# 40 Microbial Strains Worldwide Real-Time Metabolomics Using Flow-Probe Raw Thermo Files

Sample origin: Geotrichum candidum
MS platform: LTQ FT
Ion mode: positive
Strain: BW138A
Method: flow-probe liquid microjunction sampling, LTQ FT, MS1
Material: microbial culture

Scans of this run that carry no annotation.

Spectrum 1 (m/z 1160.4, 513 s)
- 50-100%: 1140.8,1141.6
- 15-50%: 1102.5,1124.2,1132.0,1135.9,1137.7,1142.3,1143.1
- 4-15%: 1125.9

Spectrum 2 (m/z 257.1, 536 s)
- 50-100%: 198.7
- 15-50%: 196.8,239.0,241.0
- 4-15%: 240.0

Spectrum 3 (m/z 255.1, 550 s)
- 50-100%: 196.8
- 15-50%: 194.0,195.1,237.1,238.9
- 4-15%: 196.0,237.9,240.0

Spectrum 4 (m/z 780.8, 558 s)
- 50-100%: 664.5
- 15-50%: 662.6,762.1
- 4-15%: 722.9,757.4,763.8

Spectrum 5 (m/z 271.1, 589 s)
- 50-100%: 253.8,254.8
- 15-50%: 255.8
- 4-15%: 252.9,256.9

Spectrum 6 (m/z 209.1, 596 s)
- 50-100%: 190.9
- 15-50%: 192.0,192.9,209.0
- 4-15%: 194.0

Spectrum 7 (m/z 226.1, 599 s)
- 50-100%: 208.9
- 15-50%: 209.9,210.9,211.8
- 4-15%: 207.0,212.9

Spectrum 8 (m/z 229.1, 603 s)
- 50-100%: 210.9
- 15-50%: 212.9
- 4-15%: 210.0,211.9,228.9

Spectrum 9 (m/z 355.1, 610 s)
- 50-100%: 267.0,284.8
- 15-50%: 268.0,285.8
- 4-15%: 269.0,339.1

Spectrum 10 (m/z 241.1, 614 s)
- 50-100%: 224.8
- 4-15%: 222.9,225.9

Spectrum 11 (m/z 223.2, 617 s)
- 50-100%: 205.0,207.0
- 15-50%: 195.0,206.0,208.0,209.0,211.0,223.0
- 4-15%: 179.0,192.9

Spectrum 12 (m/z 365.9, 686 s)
- 50-100%: 203.2,305.1,347.1
- 15-50%: 305.6
- 4-15%: 185.1,204.1,306.2,335.1,347.7,348.2
